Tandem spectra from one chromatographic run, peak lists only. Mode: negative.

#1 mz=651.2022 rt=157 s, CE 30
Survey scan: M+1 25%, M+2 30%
      m/z       int
===================
 615.2798      0.04
 615.2307      1.00
 613.2244      0.56
 577.2535      0.02
 456.3699      0.02
 358.9887      0.11
 356.9853      0.09

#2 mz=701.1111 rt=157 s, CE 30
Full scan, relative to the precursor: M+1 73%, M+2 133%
      m/z       int
===================
 701.1090      0.12
 665.1753      0.24
 665.1391      0.12
 651.4099      0.07
 643.1596      0.58
 629.1656      0.14
 607.1580      0.14
 607.1311      0.07
 589.1943      0.02
 589.1722      0.05
 579.1144      0.07
 531.1861      0.07
  92.9275      1.00

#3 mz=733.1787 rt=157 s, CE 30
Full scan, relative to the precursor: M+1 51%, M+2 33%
      m/z       int
===================
 124.9913      1.00
 122.9762      0.04

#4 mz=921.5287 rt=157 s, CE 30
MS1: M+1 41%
      m/z       int
===================
 921.5289      1.00
 918.5987      0.01
 897.5521      0.01
 897.5169      0.01
 885.5612      0.01
 883.5568      0.01

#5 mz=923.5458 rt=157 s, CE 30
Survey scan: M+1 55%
      m/z       int
===================
 923.5534      1.00
 921.5449      0.01
 887.5911      0.01
 887.5590      0.01
 651.3560      0.01
 633.3441      0.01

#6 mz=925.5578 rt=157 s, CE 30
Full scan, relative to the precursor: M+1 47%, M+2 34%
      m/z       int
===================
 925.5653      1.00
 923.5600      0.02
 889.5970      0.01
 889.5712      0.01
 887.5801      0.01
 635.3577      0.01

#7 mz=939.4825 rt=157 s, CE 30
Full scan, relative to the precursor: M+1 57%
      m/z       int
===================
 939.4869      1.00
 925.5909      0.04
 925.5565      0.07
 925.5240      0.01
 903.4959      0.01
 828.2652      0.01
 275.1905      0.01

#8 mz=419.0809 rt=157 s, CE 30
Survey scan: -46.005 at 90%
      m/z       int
===================
 383.1469      0.07
 347.1701      0.05
 258.0937      0.08
 226.0774      0.31
 180.0299      0.32
 151.1106      0.04
 137.0547      0.08
 123.0879      0.08
 112.0401      1.00
 111.0506      0.05
  65.9996      0.16

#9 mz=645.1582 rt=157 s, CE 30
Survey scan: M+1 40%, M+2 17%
      m/z       int
===================
 645.1621      1.00
 609.1891      0.30
 607.1865      0.33
 577.1595      0.01
 575.1564      0.01
 565.1951      0.05
 563.1955      0.07
 537.2001      0.01
 535.2006      0.02
 533.1718      0.43
 532.1709      0.02
 531.1697      0.55
 505.1795      0.02
 503.1711      0.02

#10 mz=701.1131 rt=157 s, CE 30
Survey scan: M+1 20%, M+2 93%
      m/z       int
===================
 701.1130      0.19
 665.1307      0.27
 645.1796      0.51
 645.1593      1.00
 609.1857      0.69
 607.1812      0.67
 607.1369      0.16
 563.1982      0.29
 561.1804      0.18
 533.2004      0.26
 533.1699      0.42
 531.2314      0.19
 531.1694      0.96
  92.9269      0.69

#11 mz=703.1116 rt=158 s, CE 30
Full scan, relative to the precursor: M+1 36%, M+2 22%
      m/z       int
===================
 667.1884      0.62
 667.1362      0.41
 667.1076      0.14
 644.1392      0.20
 629.1531      0.27
 627.0869      0.67
 609.1285      0.33
 607.1230      0.20
 591.1788      0.33
 591.1392      0.72
 548.1373      0.31
 531.1597      0.74
  94.9245      1.00
  92.9270      0.35

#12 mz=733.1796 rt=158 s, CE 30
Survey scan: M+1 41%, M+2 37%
      m/z       int
===================
 697.1577      0.05
 124.9911      1.00
 122.9748      0.03

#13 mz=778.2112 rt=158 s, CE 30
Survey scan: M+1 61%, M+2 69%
      m/z       int
===================
 742.2448      0.05
 643.1622      1.00
 607.1818      0.08
 531.1719      0.07
 134.0479      0.02

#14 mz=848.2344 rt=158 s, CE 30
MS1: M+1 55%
      m/z       int
===================
 804.2543      0.39
 804.2245      0.10
 798.5390      0.04
 643.1579      0.14
 607.1838      1.00
 531.1692      0.29
 196.0592      0.23
 166.0508      0.10

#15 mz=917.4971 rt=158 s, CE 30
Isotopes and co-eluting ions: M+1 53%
      m/z       int
===================
 917.5082      1.00
 881.5332      0.04
 649.3638      0.01
 397.1341      0.01

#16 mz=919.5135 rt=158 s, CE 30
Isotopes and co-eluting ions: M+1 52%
      m/z       int
===================
 919.5198      1.00
 917.5189      0.01
 883.5364      0.02

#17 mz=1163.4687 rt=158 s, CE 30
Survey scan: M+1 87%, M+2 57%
      m/z       int
===================
1163.4847      1.00
 919.5258      0.07
 555.2845      0.79

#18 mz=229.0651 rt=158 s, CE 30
      m/z       int
===================
 112.9866      1.00
  99.0091      0.40
  83.0149      0.37
  71.0126      0.45
  46.9972      0.28

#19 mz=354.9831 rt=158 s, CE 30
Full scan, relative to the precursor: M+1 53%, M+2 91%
      m/z       int
===================
  89.9696      1.00

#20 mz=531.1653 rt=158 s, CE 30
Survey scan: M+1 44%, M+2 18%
      m/z       int
===================
 531.1694      1.00
 481.3344      0.05
 481.3083      0.04
 271.0716      0.01
 148.9988      0.01
 148.0051      0.02

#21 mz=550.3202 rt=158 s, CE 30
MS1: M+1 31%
      m/z       int
===================
 490.2850      0.06
 462.2991      1.00

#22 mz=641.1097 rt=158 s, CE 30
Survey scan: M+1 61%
      m/z       int
===================
 605.1381      0.38
 605.0950      0.95
 550.3341      0.91
 462.2735      1.00
 148.0069      0.09

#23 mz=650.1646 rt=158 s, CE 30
      m/z       int
===================
 650.1560      0.50
 614.2408      1.00
 614.2209      0.39
 612.1877      0.52
 536.1654      0.18
 534.1745      0.18
 531.1860      0.06
 531.1602      0.18
 357.9912      0.05
 356.9869      0.10
 202.1563      0.07
 201.1450      0.11

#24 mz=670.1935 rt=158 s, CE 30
      m/z       int
===================
 620.4434      0.08
 610.2121      0.15
 610.1838      0.44
 609.1693      0.11
 607.2067      0.09
 578.1627      0.10
 566.1936      0.09
 538.2079      0.11
 537.2009      0.11
 534.1702      1.00
 533.1610      0.14
 532.1575      0.17
 531.1592      0.20
  61.9894      0.22

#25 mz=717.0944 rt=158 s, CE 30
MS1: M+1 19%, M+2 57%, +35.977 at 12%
      m/z       int
===================
 643.1758      1.00
 643.1560      0.24
 643.1333      0.19
 607.1706      0.37
 108.9042      0.08

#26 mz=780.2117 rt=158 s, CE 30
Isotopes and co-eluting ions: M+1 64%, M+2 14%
      m/z       int
===================
 742.2409      0.02
 730.6094      0.03
 645.3184      0.02
 645.1556      1.00
 609.1976      0.03
 607.1976      0.03
 531.1617      0.02

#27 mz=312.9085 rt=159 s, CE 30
      m/z       int
===================
 258.9232      1.00

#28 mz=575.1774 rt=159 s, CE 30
      m/z       int
===================
 523.3976      0.03
 302.9903      1.00
 284.9822      0.08
 255.2284      0.04
 228.9439      0.07
 210.9415      0.13
 205.9519      0.05

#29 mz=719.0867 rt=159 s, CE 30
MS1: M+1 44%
      m/z       int
===================
 645.1820      0.24
 645.1546      1.00
 643.1772      0.16
 643.1585      0.92
 643.1389      0.40
 641.2059      0.16
 633.1702      0.40
 594.2583      0.31
 110.9006      0.17
  94.9250      0.09

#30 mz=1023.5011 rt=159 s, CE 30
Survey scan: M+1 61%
      m/z       int
===================
 987.5560      0.29
 987.5275      0.13
 969.5427      0.53
 969.5161      0.64
 713.3890      0.23
 713.3492      0.25
 713.3286      0.25
 699.3676      0.30
 671.3409      0.33
 415.1421      1.00
 397.1428      0.17
 397.1261      0.44
 315.1984      0.40
 297.1852      0.32

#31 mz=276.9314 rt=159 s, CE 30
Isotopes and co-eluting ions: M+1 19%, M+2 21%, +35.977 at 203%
      m/z       int
===================
 258.9238      1.00
 258.9170      0.13
 222.9885      0.25
 144.8694      0.45
 139.0523      0.29

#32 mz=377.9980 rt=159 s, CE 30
      m/z       int
===================
 136.9726      1.00
 129.9919      0.58
 110.9612      0.36

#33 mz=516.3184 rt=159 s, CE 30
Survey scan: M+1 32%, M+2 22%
      m/z       int
===================
 466.3301      1.00
 148.0092      0.04

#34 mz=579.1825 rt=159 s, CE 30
      m/z       int
===================
 552.3228      0.58
 543.2105      1.00
 304.9913      0.54
 302.9880      0.32
 289.1801      0.10
 286.9722      0.31
 269.0147      0.30
 267.0113      0.30
 253.0949      0.15

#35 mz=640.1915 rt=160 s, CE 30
      m/z       int
===================
 640.1870      0.88
 604.1359      0.28
 590.4009      0.84
 590.3761      0.84
 466.3347      0.75
 466.2998      1.00
 142.9732      0.42
 141.0576      0.69
 130.8921      0.60

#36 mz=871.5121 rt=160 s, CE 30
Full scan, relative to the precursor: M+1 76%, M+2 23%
      m/z       int
===================
 871.5659      0.08
 871.5300      1.00
 871.4871      0.24

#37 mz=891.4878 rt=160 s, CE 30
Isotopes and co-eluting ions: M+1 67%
      m/z       int
===================
 891.5132      0.70
 891.4891      1.00

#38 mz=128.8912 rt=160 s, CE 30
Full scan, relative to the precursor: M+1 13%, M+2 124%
      m/z       int
===================
 128.8948      1.00

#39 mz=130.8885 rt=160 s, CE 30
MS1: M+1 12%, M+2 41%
      m/z       int
===================
 130.8881      1.00

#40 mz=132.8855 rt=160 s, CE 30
      m/z       int
===================
 132.8849      1.00
  97.9325      0.16

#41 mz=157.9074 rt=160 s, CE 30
      m/z       int
===================
  61.9877      1.00

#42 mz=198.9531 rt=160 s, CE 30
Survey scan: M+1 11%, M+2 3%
      m/z       int
===================
 162.9370      0.20
 162.9290      0.35
  92.9292      0.15
  43.0004      1.00

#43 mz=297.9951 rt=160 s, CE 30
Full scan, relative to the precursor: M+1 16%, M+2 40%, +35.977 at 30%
      m/z       int
===================
 254.0092      1.00
 179.9696      0.18
 154.9295      0.33
 116.9619      0.29

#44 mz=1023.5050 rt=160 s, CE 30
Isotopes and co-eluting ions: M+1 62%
      m/z       int
===================
1023.5096      1.00
1020.2287      0.01
1005.4841      0.01
 969.5140      0.05
 897.5798      0.02
 897.5364      0.06
 713.3203      0.01
 699.3760      0.01
 415.1476      0.03
 397.1552      0.02
 397.1370      0.02
 301.2240      0.01
 297.1861      0.02
 119.0342      0.01

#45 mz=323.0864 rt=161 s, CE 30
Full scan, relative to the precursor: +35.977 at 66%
      m/z       int
===================
 265.1496      0.17
 213.0904      0.20
 162.0557      1.00
 153.1008      0.17
 147.0439      0.25
 147.0328      0.17
 144.0445      0.47
 134.0602      0.20
 130.0871      0.12

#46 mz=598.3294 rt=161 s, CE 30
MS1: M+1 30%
      m/z       int
===================
 548.3364      0.39
 546.3705      0.31
 546.3488      0.41
 546.3322      0.48
 527.2703      0.14
 527.2491      0.72
 527.2310      0.36
 503.2836      0.09
 329.2428      0.23
 328.2379      0.11
 327.2358      1.00
 284.2447      0.10
 283.2402      0.37
 218.1004      0.03

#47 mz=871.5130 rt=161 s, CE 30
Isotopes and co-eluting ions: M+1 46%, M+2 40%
      m/z       int
===================
 871.5021      1.00
 819.5723      0.17

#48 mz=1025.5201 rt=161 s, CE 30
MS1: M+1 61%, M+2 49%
      m/z       int
===================
1025.5281      1.00
1007.5336      0.01
 971.5562      0.01
 971.5281      0.03
 699.3618      0.01
 673.3434      0.01
 415.1485      0.01
 397.1317      0.03
 315.1923      0.01
 297.1839      0.01

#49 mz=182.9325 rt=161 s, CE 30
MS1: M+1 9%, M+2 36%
      m/z       int
===================
 180.9242      0.09
  61.9886      1.00

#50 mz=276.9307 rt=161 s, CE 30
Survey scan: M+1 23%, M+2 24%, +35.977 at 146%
      m/z       int
===================
 258.9220      1.00
 240.9054      0.30
 214.9123      0.05
 196.9034      0.18
 144.8725      0.15

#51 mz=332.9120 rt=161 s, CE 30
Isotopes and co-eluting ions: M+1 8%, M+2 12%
      m/z       int
===================
 260.9202      0.23
 258.9225      1.00
 240.9119      0.06
 232.9330      0.09
 232.9210      0.05

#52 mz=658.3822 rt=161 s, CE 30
      m/z       int
===================
 622.1630      0.78
 608.3927      1.00
 608.3571      0.08
 590.3762      0.37
 578.1631      0.29
 547.1469      0.14
 466.3498      0.07
 466.3293      0.18
 462.0034      0.13
 448.3248      0.29
 377.2433      0.03
 141.0539      0.62
  78.9595      0.05

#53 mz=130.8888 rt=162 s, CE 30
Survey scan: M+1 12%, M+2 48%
      m/z       int
===================
 130.8911      1.00

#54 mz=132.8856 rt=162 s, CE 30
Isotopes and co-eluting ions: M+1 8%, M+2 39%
      m/z       int
===================
 132.8853      1.00
  97.9324      0.07
  97.9261      0.11

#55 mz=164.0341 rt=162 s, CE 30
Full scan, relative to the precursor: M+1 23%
      m/z       int
===================
  55.0225      1.00
  41.0032      0.22

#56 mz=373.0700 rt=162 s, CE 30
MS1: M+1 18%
      m/z       int
===================
 337.1269      0.02
 275.0461      0.02
 212.0545      0.16
 189.0690      0.02
 166.0137      1.00
 164.0707      0.03
 150.9930      0.04
 107.0044      0.03

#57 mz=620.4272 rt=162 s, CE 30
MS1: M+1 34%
      m/z       int
===================
 620.4241      1.00
 557.2904      0.05
 546.3654      0.06
 546.3370      0.09
 464.3198      0.04
 436.2861      0.11
 327.2292      0.21
 283.2446      0.14
 249.1812      0.02
 236.1116      0.02
 218.1053      0.03
 201.1485      0.63
 177.1632      0.02
 173.1175      0.03

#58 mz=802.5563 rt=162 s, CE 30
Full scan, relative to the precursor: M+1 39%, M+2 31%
      m/z       int
===================
 802.5605      1.00
 784.6065      0.03
 784.5540      0.32
 784.5082      0.03
 752.6630      0.10
 752.5604      0.94
 750.5615      0.04
 750.5486      0.03
 750.5086      0.17
 620.4293      0.05
 365.2749      0.02
 347.2591      0.03
 303.2296      0.05

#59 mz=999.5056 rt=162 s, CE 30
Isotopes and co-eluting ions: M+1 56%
      m/z       int
===================
 999.5112      1.00
 996.3260      0.01
 945.5283      0.03
 945.5018      0.02
 802.5496      0.01
 695.3152      0.01
 673.3546      0.03
 669.2955      0.01
 415.1454      0.02
 397.1314      0.03
 379.1245      0.01
 289.1867      0.01
 275.2015      0.01
 271.1658      0.01

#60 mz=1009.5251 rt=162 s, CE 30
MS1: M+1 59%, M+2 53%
      m/z       int
===================
1009.5344      1.00
 999.4941      0.01
 973.5602      0.02
 955.5283      0.01

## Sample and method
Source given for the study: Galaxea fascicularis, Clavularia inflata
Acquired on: ABI Sciex 6600 TripleTOF
Study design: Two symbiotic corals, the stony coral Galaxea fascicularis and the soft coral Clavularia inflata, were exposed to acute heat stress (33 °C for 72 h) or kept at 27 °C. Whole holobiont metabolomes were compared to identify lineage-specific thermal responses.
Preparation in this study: Frozen holobiont ground, extracted with methanol/acetonitrile/water (2:2:1), dried, reconstituted in acetonitrile/water; HILIC (BEH Amide) LC-MS/MS on TripleTOF 6600, IDA, positive and negative modes.
Sample: material: whole coral holobiont; time: 72 h; method: HILIC, negative mode; treatment: control (27 °C)
Data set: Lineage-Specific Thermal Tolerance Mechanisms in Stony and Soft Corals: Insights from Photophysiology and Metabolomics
